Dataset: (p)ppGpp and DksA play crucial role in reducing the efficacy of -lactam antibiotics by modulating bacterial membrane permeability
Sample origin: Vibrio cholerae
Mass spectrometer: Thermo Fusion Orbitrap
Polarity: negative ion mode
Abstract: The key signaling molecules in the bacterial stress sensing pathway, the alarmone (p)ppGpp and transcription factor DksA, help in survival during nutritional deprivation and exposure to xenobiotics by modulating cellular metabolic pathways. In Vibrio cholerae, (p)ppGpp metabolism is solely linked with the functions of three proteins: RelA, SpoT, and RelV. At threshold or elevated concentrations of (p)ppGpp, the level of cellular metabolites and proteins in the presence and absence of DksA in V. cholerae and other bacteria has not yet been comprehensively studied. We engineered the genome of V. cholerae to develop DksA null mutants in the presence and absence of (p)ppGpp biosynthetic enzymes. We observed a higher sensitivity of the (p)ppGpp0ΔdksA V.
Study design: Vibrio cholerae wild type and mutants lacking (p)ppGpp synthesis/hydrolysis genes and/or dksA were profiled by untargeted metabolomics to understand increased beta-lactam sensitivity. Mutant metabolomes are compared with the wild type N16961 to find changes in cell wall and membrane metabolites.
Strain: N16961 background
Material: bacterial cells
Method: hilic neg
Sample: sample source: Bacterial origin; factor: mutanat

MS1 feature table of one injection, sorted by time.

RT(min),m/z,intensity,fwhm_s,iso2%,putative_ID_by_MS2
0.05,132.8677,2.4e5,11,-,
0.05,134.8659,7.5e4,13,-,
0.08,134.8647,1.3e5,11,-,
0.17,162.8390,2.4e5,39,30,
0.20,160.8419,2.4e5,39,-,
0.64,132.9463,7.2e4,37,-,
0.82,116.9284,2.2e5,11,-,
0.85,666.0601,2.7e6,5,10,
0.85,664.0657,1.4e5,5,-,
0.85,489.2776,8.8e4,5,-,
0.88,473.2826,1.7e6,7,4,C28H42O4P-
0.88,337.2057,8.1e5,7,-,
0.88,381.2317,3.2e5,7,-,
0.88,321.2108,2.1e5,7,-,C16H33O4S-
0.88,421.2266,1.9e5,9,-,C20H37O7S-
0.88,465.3045,1.1e5,7,-,
0.88,423.1614,8.9e4,5,-,
0.88,437.1771,7.3e4,5,-,
0.88,349.2418,7.3e4,7,-,
0.91,265.1481,2.1e7,7,4,C12H26O4S [M-H]-
0.91,339.2000,1.5e7,7,4,
0.91,325.1845,1.3e7,7,4,
0.91,293.1794,7.9e6,9,4,C14H29O4S-
0.91,311.1689,6.7e6,9,4,
0.91,309.1744,2.3e6,7,-,
0.91,485.2826,2.1e6,7,4,
0.91,353.2004,9.1e5,7,6,
0.91,353.2154,3.3e5,7,-,
0.91,659.4661,2.7e5,7,8,
0.91,134.8945,2.6e5,7,-,
0.91,685.4818,1.5e5,7,-,C38H71O8P [M-H]-
0.91,425.2580,1.1e5,7,-,
0.91,657.4502,9.0e4,7,-,
0.91,337.1846,8.9e4,5,-,
0.91,136.8916,7.9e4,7,-,
0.91,363.1249,7.0e4,7,-,
0.94,297.1531,1.4e6,7,4,C16H25O3S-
0.94,397.2266,2.9e5,9,-,
0.94,307.1588,1.3e5,7,-,
0.94,441.2529,1.1e5,7,-,
0.97,719.4869,1.8e7,9,10,PG 32:1; C38H73O10P [M-H]-
0.97,745.5025,8.2e6,9,19,PG 34:2; C40H75O10P [M-H]-
0.97,717.4718,4.9e6,9,-,PG 32:2; C38H71O10P [M-H]-
0.97,773.5339,3.9e5,9,10,PG 36:2; C42H79O10P [M-H]-
0.97,275.1689,2.1e5,9,-,C14H27O3S-
0.97,759.5184,2.0e5,9,10,PG 35:2; C41H77O10P [M-H]-
1.00,693.4717,1.1e6,9,7,
1.00,691.4559,1.1e6,7,-,PG 30:1; C36H69O10P [M-H]-
1.00,351.2905,8.7e5,5,-,C22H39O3-
1.00,665.4404,9.3e4,7,-,PG 28:0; C34H67O10P [M-H]-
1.00,689.4402,8.0e4,7,-,PG 30:2; C36H67O10P [M-H]-
1.03,283.2642,2.9e7,7,2,
1.03,443.2474,1.7e6,7,-,
1.03,112.9854,1.5e6,9,-,
1.03,295.2643,6.8e5,5,-,C19H35O2-
1.03,323.2593,5.7e5,7,-,C20H35O3-
1.03,311.2957,4.5e5,7,-,
1.03,313.0786,2.2e5,7,-,
1.03,585.3292,2.1e5,7,-,
1.03,165.0408,1.5e5,7,-,
1.03,381.2414,1.1e5,5,-,
1.03,711.4484,8.7e4,7,-,
1.03,655.4217,8.5e4,7,-,
1.03,735.4827,7.8e4,9,-,
1.05,253.2176,1.0e8,7,-,
1.05,255.2329,5.1e7,7,1,
1.05,281.2488,2.7e7,7,-,
1.05,611.5255,4.2e6,5,-,
1.05,613.5418,2.3e6,5,-,C37H73O6-
1.05,269.2487,1.5e6,7,-,C17H33O2-
1.05,241.2175,8.9e5,7,-,C15H29O2-
1.05,297.2436,8.6e5,9,-,
1.05,251.2020,6.9e5,7,-,
1.05,351.1944,6.2e5,7,-,
1.05,267.2331,3.7e5,7,-,
1.05,643.4345,3.2e5,7,-,
1.05,279.2332,3.1e5,7,-,
1.05,353.2100,2.8e5,7,-,
1.05,671.4660,2.2e5,9,9,
1.05,645.4510,2.2e5,9,8,
1.05,299.2228,1.9e5,7,-,
1.05,68.9955,1.7e5,7,-,
1.05,379.2256,1.6e5,7,-,
1.05,543.2964,1.6e5,5,-,
1.05,337.1788,1.2e5,7,-,
1.05,301.2385,9.0e4,7,-,
1.05,296.2231,7.8e4,5,-,
1.05,335.2206,6.7e4,7,-,
1.08,389.2910,8.3e7,7,3,
1.08,417.3222,3.7e7,7,3,
1.08,227.2017,3.5e7,7,1,
1.08,365.2465,8.4e6,7,30,
1.08,375.2753,7.2e6,9,2,
1.08,393.2777,6.6e6,7,30,
1.08,374.2450,5.9e6,7,3,
1.08,434.2660,5.7e6,7,2,
1.08,583.4943,4.7e6,5,-,
1.08,269.2124,3.9e6,7,-,C16H29O3-
1.08,403.3065,3.8e6,7,3,
1.08,585.5102,3.7e6,5,-,C35H69O6-
1.08,557.4786,3.5e6,7,-,
1.08,372.2757,3.4e6,7,-,C20H38NO5-
1.08,667.4217,2.1e6,5,-,
1.08,410.2217,1.8e6,7,34,
1.08,400.3068,1.7e6,7,-,
1.08,641.4060,1.2e6,5,-,
1.08,225.1862,1.2e6,7,-,C14H25O2-
1.08,301.1662,9.5e5,7,-,
1.08,361.1874,9.4e5,7,-,
1.08,628.4697,8.9e5,7,-,
1.08,271.2280,8.3e5,7,-,
1.08,669.4387,7.1e5,5,-,
1.08,602.4539,5.6e5,9,-,
1.08,630.4863,3.1e5,7,-,
1.08,116.9284,2.8e5,7,-,
1.08,347.1716,2.6e5,9,-,
1.08,325.1788,2.6e5,7,-,
1.08,757.1691,2.1e5,7,-,
1.08,697.4700,1.9e5,7,-,
1.08,445.3534,1.9e5,7,-,
1.08,181.9916,1.3e5,7,-,
1.08,337.1429,1.3e5,5,-,
1.08,305.1889,1.3e5,7,-,
1.08,213.1861,1.1e5,11,-,
1.08,415.3065,1.1e5,5,-,
1.08,205.1597,1.0e5,7,-,
1.08,390.2407,1.0e5,7,-,
1.08,233.1548,9.9e4,11,-,
1.08,239.2018,8.7e4,7,-,
1.08,295.2278,8.4e4,9,-,
1.08,627.5205,6.5e4,11,-,
1.08,337.2151,6.2e4,7,-,
1.12,473.2181,3.6e7,7,5,
1.12,459.2025,5.0e6,7,4,
1.12,449.1737,2.6e6,7,29,
1.12,456.2028,2.1e6,7,4,
1.12,361.2598,1.5e6,7,-,C19H37O6-
1.12,420.2504,1.3e6,7,3,
1.12,199.1704,6.0e5,7,-,
1.12,239.0598,4.4e5,12,12,
1.12,293.1759,3.8e5,7,-,
1.12,243.1967,2.6e5,7,-,
1.12,241.1811,2.4e5,7,-,
1.12,491.3590,1.7e5,5,-,
1.12,330.2651,1.5e5,5,-,
1.12,277.1812,1.3e5,11,-,
1.12,137.0243,1.2e5,7,-,
1.12,515.2652,1.2e5,7,-,
1.12,267.1967,1.2e5,9,-,
1.12,197.1547,1.2e5,5,-,
1.12,299.2592,1.1e5,9,-,
1.12,402.3226,1.0e5,5,-,
1.12,431.3020,1.0e5,7,-,
1.12,575.2865,8.8e4,5,-,
1.12,559.2914,8.5e4,7,-,
1.12,287.2229,7.7e4,7,-,
1.12,240.0594,7.1e4,11,-,
1.15,463.3277,4.5e5,7,-,C24H47O8-
1.15,215.1653,3.8e5,5,-,
1.15,302.2338,3.7e5,5,-,C16H32NO4-
1.15,223.0285,1.7e5,14,-,
1.15,171.1390,1.6e5,7,-,
1.15,449.3122,1.1e5,5,-,
1.15,179.0713,7.0e4,5,-,
1.15,192.0666,6.5e4,5,-,
1.17,165.0408,4.4e5,7,-,
1.17,151.0399,3.5e5,5,-,
1.17,511.3040,2.8e5,7,-,
1.17,183.1026,2.8e5,7,-,
1.17,157.1233,2.4e5,7,-,
1.17,233.0463,2.1e5,5,-,
1.17,182.0458,1.4e5,7,-,
1.17,225.0621,1.2e5,5,-,
1.17,213.1497,1.1e5,9,-,
1.17,267.1141,1.1e5,7,-,
1.17,523.3042,9.6e4,5,-,
1.17,110.9578,8.8e4,7,-,
1.17,489.2129,7.3e4,7,-,
1.17,728.2159,6.7e4,9,-,
1.17,437.2405,6.1e4,9,-,
1.20,483.2729,5.9e6,7,4,LPG 16:0; C22H45O9P [M-H]-
1.20,509.2885,3.6e6,7,4,
1.20,481.2574,1.4e6,7,-,LPG 16:1; C22H43O9P [M-H]-
1.20,134.8945,4.2e5,9,-,
1.20,253.1448,2.8e5,7,-,C14H21O4-
1.20,121.0293,2.7e5,14,-,
1.20,129.0555,1.4e5,7,-,
1.20,136.8915,1.3e5,9,-,
1.20,144.0453,1.1e5,5,-,
1.20,788.5090,9.6e4,5,-,
1.20,163.0763,9.6e4,7,-,
1.20,209.1547,6.8e4,7,-,
1.20,445.1870,6.3e4,7,-,
1.20,505.2081,6.2e4,7,-,
1.23,455.2417,1.2e5,7,-,LPG 14:0; C20H41O9P [M-H]-
1.23,146.0246,7.0e4,7,-,
1.23,187.1339,7.0e4,5,-,
1.23,772.5138,6.6e4,5,-,
1.26,742.5395,1.4e5,9,-,
1.26,285.1263,1.0e5,5,-,
1.26,728.5237,1.0e5,11,-,
1.26,149.0606,7.5e4,9,-,
1.29,688.4921,4.5e6,11,8,
1.29,686.4770,3.5e6,9,-,
1.29,714.5081,3.1e6,9,8,PE 34:2; C39H74NO8P [M-H]-
1.29,348.2757,9.2e5,5,-,
1.29,660.4613,8.9e5,9,-,
1.29,658.4457,1.7e5,7,-,PE 30:2; C35H66NO8P [M-H]-
1.29,171.1026,9.2e4,7,-,
1.29,328.2131,7.0e4,5,-,
1.29,242.1763,6.8e4,7,-,
1.29,356.2445,6.3e4,5,-,
1.29,115.0399,6.3e4,7,-,
1.29,632.4299,6.2e4,7,-,
1.32,452.2783,5.3e6,7,3,LPE 16:0; C21H44NO7P [M-H]-
1.32,478.2940,5.1e6,7,4,LPE 18:1; C23H46NO7P [M-H]-
1.32,450.2630,4.0e6,7,-,LPE 16:1; C21H42NO7P [M-H]-
1.32,297.1345,6.3e5,7,-,C15H21O6-
1.32,424.2472,5.8e5,7,-,
1.32,362.2468,5.0e5,7,-,C18H37NO4P-
1.32,333.1112,5.0e5,7,30,C15H22ClO6-
1.32,357.1557,5.0e5,7,-,C17H25O8-
1.32,334.2601,2.3e5,7,-,
1.32,662.4781,2.1e5,11,10,PE 30:0; C35H70NO8P [M-H]-
1.32,492.3096,2.0e5,7,-,
1.32,343.1400,1.7e5,7,-,
1.32,401.3023,1.4e5,7,-,
1.32,409.2363,1.2e5,9,-,
1.32,480.3096,1.0e5,7,-,
1.32,211.0104,8.2e4,7,-,
1.38,243.1715,2.8e5,9,-,C12H23N2O3-
1.38,149.0276,2.0e5,12,5,C5H9O3S-
1.41,374.2218,1.8e5,11,30,
1.41,87.0086,1.2e5,12,-,
1.41,487.3059,1.2e5,11,30,
1.41,217.0031,1.0e5,16,-,
1.41,176.0386,9.9e4,16,-,
1.41,187.0248,7.5e4,14,-,C7H7O6-
1.44,156.9907,1.0e6,30,8,
1.44,141.0168,2.8e5,27,-,
1.44,128.9594,7.2e4,12,-,
1.44,356.1036,6.5e4,12,-,
1.47,147.0661,6.5e5,11,-,C6H11O4-
1.47,142.9751,3.0e5,16,8,
1.47,137.0243,1.1e5,11,-,C7H5O3-
1.47,133.0505,1.0e5,11,-,C5H9O4-
1.47,354.1421,9.9e4,12,-,
1.47,127.0011,7.7e4,16,-,
1.53,125.0355,3.1e5,12,-,
1.53,255.8222,1.4e5,7,-,
1.53,257.8193,1.4e5,9,-,
1.56,116.9284,2.6e5,18,-,
1.56,197.8079,2.0e5,7,-,
1.56,195.8108,1.6e5,7,-,
1.56,332.6970,1.3e5,9,-,
1.56,334.6942,1.1e5,9,-,
1.56,153.8685,1.0e5,9,-,
1.56,199.8050,9.9e4,7,-,
1.56,155.8655,6.7e4,9,-,
1.59,134.8945,1.1e6,14,-,
1.59,293.0548,5.6e5,14,31,
1.59,136.8915,3.3e5,12,-,
1.59,160.8419,2.8e5,14,-,
1.59,162.8390,2.6e5,14,-,
1.59,277.0598,2.4e5,11,31,
1.59,330.0976,2.3e5,18,31,
1.59,92.9278,1.7e5,18,-,
1.59,332.0592,1.4e5,16,37,
1.59,135.8946,1.3e5,12,-,
1.59,94.9249,1.1e5,18,-,
1.59,258.7643,1.1e5,11,-,
1.59,162.8422,1.1e5,11,-,
1.59,220.9711,9.7e4,12,-,
1.59,182.8345,9.5e4,11,-,
1.59,184.8315,8.9e4,11,-,
1.59,256.7672,8.3e4,11,-,
1.59,164.8360,8.2e4,12,-,
1.59,194.9059,7.6e4,9,-,
1.59,260.7615,7.2e4,9,-,
1.59,330.6999,6.9e4,9,-,
1.59,745.5030,6.1e4,23,-,
1.62,309.0843,4.0e5,14,-,C12H13N4O6-
1.62,345.0609,1.2e5,12,33,C12H14ClN4O6-
1.62,164.8394,9.5e4,9,-,
1.65,108.9018,8.1e5,50,-,
1.65,110.8989,5.7e5,50,-,
1.65,112.8959,9.8e4,50,-,
1.65,158.9390,6.6e4,27,-,
1.77,111.0198,4.8e6,18,-,C4H3N2O2-
1.77,166.0509,8.1e4,16,-,
1.80,146.9965,6.9e4,18,-,
1.85,263.0442,1.3e5,23,35,
1.88,137.0355,1.1e5,27,-,C6H5N2O2-
2.03,695.9988,8.0e4,23,-,
2.06,478.2941,1.3e5,12,-,LPE 18:1; C23H46NO7P [M-H]-
2.09,452.2785,1.9e5,12,-,LPE 16:0; C21H44NO7P [M-H]-
2.12,142.9728,4.7e5,21,-,
2.12,140.9757,4.6e5,21,-,
2.12,70.9459,4.1e5,25,-,
2.12,195.9761,2.4e5,21,-,
2.12,87.9724,2.1e5,21,-,
2.12,193.9791,1.8e5,21,-,
2.12,125.9462,1.5e5,21,-,
2.12,123.9491,1.5e5,21,-,
2.12,144.9698,1.5e5,21,-,
2.12,89.9695,1.4e5,21,-,
2.12,197.9732,1.2e5,21,-,
2.12,462.9896,9.8e4,20,66,
2.12,450.2629,8.7e4,18,-,LPE 16:1; C21H42NO7P [M-H]-
2.12,329.4829,8.2e4,18,-,
2.12,409.9864,7.7e4,18,-,
2.12,301.9828,7.3e4,21,-,
2.12,328.4844,7.1e4,21,-,
2.12,838.6724,6.9e4,23,-,
2.12,498.3252,6.7e4,20,-,
2.12,303.9798,6.4e4,20,-,
2.12,74.9400,6.3e4,25,-,
2.15,838.0064,1.6e5,25,46,
2.15,80.9747,1.2e5,20,-,
2.15,694.6673,8.2e4,23,-,
2.15,94.9904,8.1e4,20,-,
2.15,695.3330,8.0e4,23,49,
2.15,837.5072,7.6e4,21,-,
2.15,836.6754,7.5e4,21,-,
2.15,694.0017,7.2e4,21,-,
2.18,72.9429,3.3e5,30,-,
2.18,836.0096,1.1e5,25,-,
2.18,330.4815,6.2e4,23,-,
2.24,117.0192,2.1e5,14,-,C4H5O4-
2.24,365.2466,8.4e4,44,36,
2.24,75.0086,7.8e4,16,-,
2.24,116.0351,7.1e4,18,-,
2.27,101.0242,1.3e6,7,-,C4H5O3-
2.27,257.0435,8.0e5,9,31,
2.27,360.0718,6.0e5,7,32,C12H15ClN5O6-
2.27,719.4874,1.4e5,7,-,PG 32:1; C38H73O10P [M-H]-
2.27,190.0179,1.3e5,16,-,C6H8NO4S-
2.27,144.0301,9.9e4,11,-,C5H6NO4-
2.27,745.5029,6.9e4,7,-,
2.30,324.0951,5.8e5,37,-,C12H14N5O6-
2.30,293.0548,3.5e5,9,31,
2.30,160.8419,2.1e5,18,-,
2.30,162.8390,2.0e5,20,-,
2.30,298.0701,1.3e5,43,36,
2.30,258.7643,1.2e5,20,-,
2.30,164.8394,9.2e4,7,-,
2.30,184.8315,8.8e4,9,-,
2.30,162.8422,8.7e4,9,-,
2.30,334.6942,8.4e4,16,-,
2.30,151.0611,8.2e4,16,-,
2.30,182.8345,8.0e4,12,-,
2.30,164.8361,6.6e4,18,-,
2.30,260.7614,6.4e4,21,-,
2.33,116.9284,1.3e5,30,-,
2.33,332.6969,9.1e4,20,-,
2.33,256.7672,7.3e4,25,-,
2.36,122.0246,1.3e7,9,-,
2.36,136.8915,2.2e5,23,-,
2.36,195.9573,1.7e5,7,-,
2.36,171.0078,1.6e5,25,-,C5H4ClN4O-
2.36,133.0505,1.5e5,11,-,
2.36,320.8703,9.3e4,25,36,
2.36,473.2181,9.0e4,12,-,
2.36,220.0018,8.3e4,7,-,
2.36,135.8946,8.2e4,23,-,
2.36,78.0347,7.6e4,7,-,
2.36,110.9756,6.6e4,7,-,
2.39,134.8945,7.0e5,25,-,
2.39,366.0943,2.7e5,7,-,C15H16N3O8-
2.39,229.1558,1.5e5,16,-,C11H21N2O3-
2.42,279.0391,8.6e6,28,32,
2.42,145.0505,1.6e6,9,1,C6H9O4-
2.42,389.2910,1.7e5,64,-,C21H41O6-
2.42,282.8963,1.0e5,28,74,
2.42,318.8731,8.1e4,25,-,
2.42,127.0399,6.5e4,11,-,
2.45,155.0097,7.2e5,9,1,C5H3N2O4-
2.45,399.0794,4.1e5,9,-,
2.48,197.8079,8.9e4,35,-,
2.48,195.8108,7.5e4,34,-,
2.48,417.3223,7.0e4,25,-,
2.51,89.0242,2.4e6,9,1,
2.51,134.0471,1.7e5,27,-,C5H4N5-
2.51,162.9569,6.4e4,9,-,
2.53,333.0941,3.2e5,11,-,C12H17N2O9-
2.56,135.0311,4.2e6,27,-,C5H3N4O-
2.56,303.0835,4.4e5,27,-,
2.59,243.0624,4.2e6,28,1,
2.59,306.0580,2.5e5,32,-,C9H12N3O9-
2.59,230.1035,1.7e5,9,-,C10H16NO5-
2.59,231.0446,6.5e4,9,-,
2.59,316.9949,6.5e4,25,-,
2.62,208.9638,1.1e5,25,-,
2.62,215.1401,9.7e4,7,-,
2.62,379.1009,8.6e4,20,-,
2.65,136.0344,2.2e5,27,-,
2.65,327.0237,7.5e4,20,11,
2.65,286.1773,7.2e4,11,-,
2.65,281.0430,6.6e4,28,-,
2.68,289.0678,5.0e5,21,2,
